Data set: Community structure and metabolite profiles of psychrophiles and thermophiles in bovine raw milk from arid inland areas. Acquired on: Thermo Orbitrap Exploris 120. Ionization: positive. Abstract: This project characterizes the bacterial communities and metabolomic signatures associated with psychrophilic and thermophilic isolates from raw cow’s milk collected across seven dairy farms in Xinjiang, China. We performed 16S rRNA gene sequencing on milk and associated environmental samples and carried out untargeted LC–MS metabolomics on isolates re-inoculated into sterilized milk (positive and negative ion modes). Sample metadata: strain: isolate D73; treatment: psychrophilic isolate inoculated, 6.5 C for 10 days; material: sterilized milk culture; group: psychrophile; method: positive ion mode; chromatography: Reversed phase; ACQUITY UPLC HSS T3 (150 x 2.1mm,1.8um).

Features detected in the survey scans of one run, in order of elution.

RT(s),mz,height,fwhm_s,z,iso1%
406,420.088,3.3e5,3,-,-
406,228.583,3.2e5,4,-,-
406,801.685,2.7e5,16,-,-
406,379.085,2.4e5,4,-,-
406,346.275,2.1e5,2,-,-
406,498.267,1.7e5,4,-,-
406,824.655,1.4e5,9,-,-
406,519.282,1.3e5,2,-,-
406,215.126,1.2e5,2,-,-
406,280.264,3.5e5,3,-,-
406,274.053,3.5e5,2,-,-
406,684.415,2.4e5,4,2,89
406,613.402,2.1e5,3,2,100
406,684.650,1.6e5,10,-,-
406,223.097,1.4e5,3,-,-
406,843.813,1.4e5,4,-,-
406,116.071,1.4e5,3,-,-
406,729.414,1.4e5,7,-,-
406,716.564,1.4e5,7,-,-
406,424.365,1.2e5,2,-,-
406,888.427,2.1e5,3,-,-
406,546.343,2.0e5,7,-,-
406,200.552,2.0e5,3,-,-
406,848.579,1.6e5,1,-,-
406,381.410,1.5e5,3,-,-
406,121.029,1.4e5,2,-,-
406,366.711,1.1e5,2,-,-
406,261.980,4.1e5,3,-,-
406,346.198,3.9e5,3,-,-
406,787.670,3.3e5,14,-,-
406,301.142,3.0e5,3,-,-
406,269.248,2.9e5,5,-,-
406,114.092,2.7e5,9,-,-
406,190.050,2.3e5,4,-,-
406,702.507,1.7e5,14,-,-
406,712.682,1.2e5,3,-,-
407,549.344,3.6e5,2,-,-
407,303.007,3.4e5,3,-,-
407,689.496,3.3e5,8,-,-
407,597.395,2.6e5,19,1,49
407,530.824,2.4e5,2,-,-
407,848.009,2.4e5,4,-,-
407,717.446,2.1e5,3,-,-
407,514.484,2.1e5,2,-,-
407,571.325,2.1e5,1,-,-
407,230.140,1.9e5,9,-,-
407,217.990,1.7e5,2,-,-
407,902.551,1.6e5,2,-,-
407,602.523,1.5e5,3,-,-
407,504.286,1.4e5,2,-,-
407,341.361,3.0e5,10,-,-
407,518.780,2.5e5,3,-,-
407,407.347,1.8e5,13,-,-
407,546.489,1.8e5,13,-,-
407,443.335,1.6e5,7,-,-
407,123.092,1.2e5,3,-,-
407,445.368,2.8e5,14,-,-
407,719.542,2.8e5,24,-,-
407,207.571,2.7e5,3,-,-
407,609.341,2.5e5,3,-,-
407,720.466,2.3e5,11,-,-
407,700.498,2.2e5,11,-,-
407,498.769,2.0e5,3,-,-
407,637.469,1.7e5,3,-,-
407,916.569,1.6e5,4,-,-
407,905.573,1.6e5,1,-,-
407,110.518,1.5e5,3,-,-
408,815.699,4.1e5,16,-,-
408,340.394,3.1e5,7,-,-
408,398.387,2.3e5,20,-,-
408,180.990,2.1e5,17,-,-
408,683.640,2.1e5,15,-,-
408,844.217,1.9e5,3,-,-
408,802.689,1.7e5,7,-,-
408,438.379,1.3e5,2,-,-
408,235.206,2.5e5,20,-,-
408,520.140,2.4e5,27,-,-
408,662.502,2.1e5,20,-,-
408,244.191,1.3e5,3,-,-
408,814.689,4.5e5,17,-,-
408,219.175,3.4e5,3,-,-
408,861.830,1.9e5,2,-,-
408,694.529,1.6e5,8,-,-
409,262.253,4.4e5,5,-,-
409,744.555,2.8e5,16,-,-
409,850.223,2.6e5,4,-,-
409,659.482,2.1e5,3,-,-
409,122.097,2.1e5,9,-,-
409,761.588,2.0e5,24,-,-
409,671.638,1.9e5,9,-,-
409,406.330,1.8e5,3,-,-
409,639.948,1.6e5,6,-,-
409,116.071,1.6e5,2,-,-
409,505.391,1.3e5,3,-,-
409,789.620,3.6e5,51,-,-
409,656.619,2.4e5,21,-,-
409,361.191,2.4e5,2,-,-
409,853.000,1.8e5,2,-,-
409,153.994,1.3e5,1,-,-
409,339.209,3.7e5,3,-,-
